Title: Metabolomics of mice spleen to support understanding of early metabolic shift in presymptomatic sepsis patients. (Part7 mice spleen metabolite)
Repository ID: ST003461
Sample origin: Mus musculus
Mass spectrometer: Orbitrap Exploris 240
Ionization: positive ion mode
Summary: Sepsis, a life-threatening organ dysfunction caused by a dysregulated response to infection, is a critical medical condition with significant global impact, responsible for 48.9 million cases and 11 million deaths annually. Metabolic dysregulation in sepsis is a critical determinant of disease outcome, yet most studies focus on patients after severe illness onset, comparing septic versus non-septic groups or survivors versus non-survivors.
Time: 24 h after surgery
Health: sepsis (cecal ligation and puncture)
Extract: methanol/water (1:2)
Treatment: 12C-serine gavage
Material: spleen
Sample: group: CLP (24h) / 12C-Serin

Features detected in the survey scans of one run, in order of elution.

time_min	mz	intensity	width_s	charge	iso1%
7.09	706.391	6.8e5	3	-	-
7.09	939.850	6.5e5	3	-	-
7.09	443.323	6.4e5	3	-	-
7.09	769.516	5.9e5	4	-	-
7.09	847.367	5.4e5	3	1	46
7.09	846.466	5.3e5	3	-	-
7.09	939.738	5.1e5	4	3	115
7.09	705.223	4.8e5	4	1	57
7.09	706.308	4.5e5	3	-	-
7.09	705.307	4.1e5	3	-	-
7.09	484.313	4.1e5	3	-	-
7.09	818.948	4.1e5	3	-	-
7.09	744.771	4.0e5	3	-	-
7.09	706.560	4.0e5	4	-	-
7.09	819.147	3.8e5	4	-	-
7.09	940.183	3.8e5	4	-	-
7.09	770.881	3.7e5	3	-	-
7.09	919.267	3.6e5	3	-	-
7.09	845.666	3.1e5	3	1	38
7.09	744.681	3.0e5	3	-	-
7.09	705.474	2.9e5	3	-	-
7.09	506.295	2.7e5	3	-	-
7.09	774.237	2.5e5	3	-	-
7.09	772.422	2.3e5	3	-	-
7.09	819.348	2.1e5	3	-	-
7.09	706.642	2.0e5	3	-	-
7.09	851.357	1.9e5	4	-	-
7.09	765.727	1.8e5	3	-	-
7.09	774.144	1.8e5	3	-	-
7.11	845.966	1.6e6	4	-	-
7.11	770.426	1.1e6	3	-	-
7.11	281.184	1.1e6	4	-	-
7.11	770.335	9.5e5	3	1	24
7.11	88.022	7.8e5	3	-	-
7.11	768.970	7.2e5	3	-	-
7.11	770.699	6.3e5	3	-	-
7.11	847.567	5.5e5	3	2	55
7.11	819.249	5.2e5	3	-	-
7.11	819.048	5.2e5	3	-	-
7.11	847.468	5.2e5	4	-	-
7.11	771.060	5.1e5	3	-	-
7.11	846.367	4.9e5	5	-	-
7.11	769.607	4.7e5	3	-	-
7.11	806.167	4.5e5	4	2	71
7.11	705.057	4.4e5	3	3	118
7.11	706.475	4.0e5	3	-	-
7.11	847.268	3.8e5	3	2	79
7.11	806.418	3.7e5	3	-	-
7.11	770.790	3.6e5	4	-	-
7.11	600.280	3.5e5	3	1	46
7.11	774.053	3.3e5	3	-	-
7.11	578.298	3.3e5	3	-	-
7.11	771.152	3.1e5	4	-	-
7.11	768.879	3.1e5	3	-	-
7.11	939.629	2.9e5	3	3	193
7.11	770.971	2.9e5	3	-	-
7.11	851.459	2.8e5	3	-	-
7.11	775.327	2.8e5	3	-	-
7.11	708.141	2.8e5	4	-	-
7.11	772.607	2.7e5	3	-	-
7.11	846.568	2.6e5	3	-	-
7.11	645.135	2.3e5	3	-	-
7.11	358.270	2.3e5	5	-	-
7.11	775.509	1.9e5	3	-	-
7.11	181.122	1.7e5	22	-	-
7.11	769.696	1.7e5	3	-	-
7.12	511.328	8.9e5	3	2	47
7.12	228.232	6.9e5	3	-	-
7.12	245.138	4.5e5	3	-	-
7.12	285.131	3.7e5	3	-	-
7.12	851.257	1.7e5	5	-	-
7.13	366.236	5.7e5	3	-	-
7.13	306.155	2.8e5	4	-	-
7.14	852.944	1.8e6	3	-	-
7.14	344.254	1.3e6	3	-	-
7.14	852.442	1.0e6	3	1	65
7.14	533.341	9.7e5	3	2	45
7.14	682.356	8.3e5	3	-	-
7.14	682.557	8.2e5	3	-	-
7.14	280.238	5.7e5	3	-	-
7.14	682.757	4.4e5	3	-	-
7.14	682.155	4.3e5	3	-	-
7.14	700.862	3.7e5	3	2	69
7.14	184.133	2.8e5	3	-	-
7.14	277.141	2.6e5	3	-	-
7.14	682.957	2.2e5	3	-	-
7.15	219.138	8.6e5	3	-	-
7.15	555.354	8.0e5	3	2	67
7.15	229.143	7.4e5	3	-	-
7.15	627.688	7.2e5	3	3	106
7.15	366.176	7.1e5	3	-	-
7.15	373.090	6.3e5	3	-	-
7.15	335.134	5.8e5	3	-	-
7.15	301.162	4.9e5	3	-	-
7.15	269.136	3.7e5	4	-	-
7.15	128.107	2.1e5	5	-	-
7.16	768.225	1.5e6	3	3	110
7.16	921.869	1.2e6	3	-	-
7.16	922.070	1.2e6	3	-	-
7.16	768.727	1.1e6	3	-	-
